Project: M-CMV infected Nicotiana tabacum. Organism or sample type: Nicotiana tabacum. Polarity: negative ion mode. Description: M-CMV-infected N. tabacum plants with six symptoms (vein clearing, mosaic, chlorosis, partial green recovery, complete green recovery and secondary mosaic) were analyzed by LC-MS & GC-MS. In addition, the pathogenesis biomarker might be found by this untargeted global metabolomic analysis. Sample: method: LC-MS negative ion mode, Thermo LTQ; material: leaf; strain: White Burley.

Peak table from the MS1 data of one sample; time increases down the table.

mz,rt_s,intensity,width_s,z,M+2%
495.8,175,8.5e2,2,-,-
647.3,175,6.0e2,5,-,-
363.2,176,3.4e3,2,1,-
387.2,176,3.1e3,4,-,-
839.1,176,2.9e3,3,-,-
493.3,176,2.3e3,2,-,-
498.9,176,1.9e3,4,1,-
415.3,176,1.9e3,2,-,-
389.3,176,1.8e3,3,1,-
496.8,176,1.7e3,2,-,-
439.1,176,1.7e3,4,1,-
359.3,176,1.3e3,2,-,-
377.3,176,1.2e3,2,-,-
286.2,176,1.1e3,2,-,-
298.2,176,1.0e3,4,-,-
509.3,176,7.6e2,2,-,-
585.9,176,6.9e2,5,-,-
380.2,176,6.1e2,4,-,-
261.0,176,4.2e3,2,1,-
622.3,176,3.8e3,2,1,26
437.2,176,3.5e3,3,1,-
855.1,176,3.4e3,2,1,-
385.2,176,2.6e3,3,-,-
859.1,176,1.8e3,2,-,-
216.2,176,1.7e3,2,-,-
843.1,176,1.6e3,3,1,-
536.3,176,1.5e3,2,1,22
850.0,176,1.4e3,2,1,-
373.2,176,1.3e3,3,-,-
602.2,176,1.2e3,4,1,-
343.4,176,1.0e3,3,-,-
257.2,176,9.7e2,9,-,-
458.4,176,8.8e2,3,-,-
259.9,176,8.3e2,2,-,-
656.1,176,6.6e2,9,-,-
488.3,176,6.1e2,3,-,-
337.2,176,6.0e2,3,-,-
644.0,176,6.0e2,3,-,-
565.3,176,5.9e2,10,-,-
562.3,176,5.7e2,3,-,-
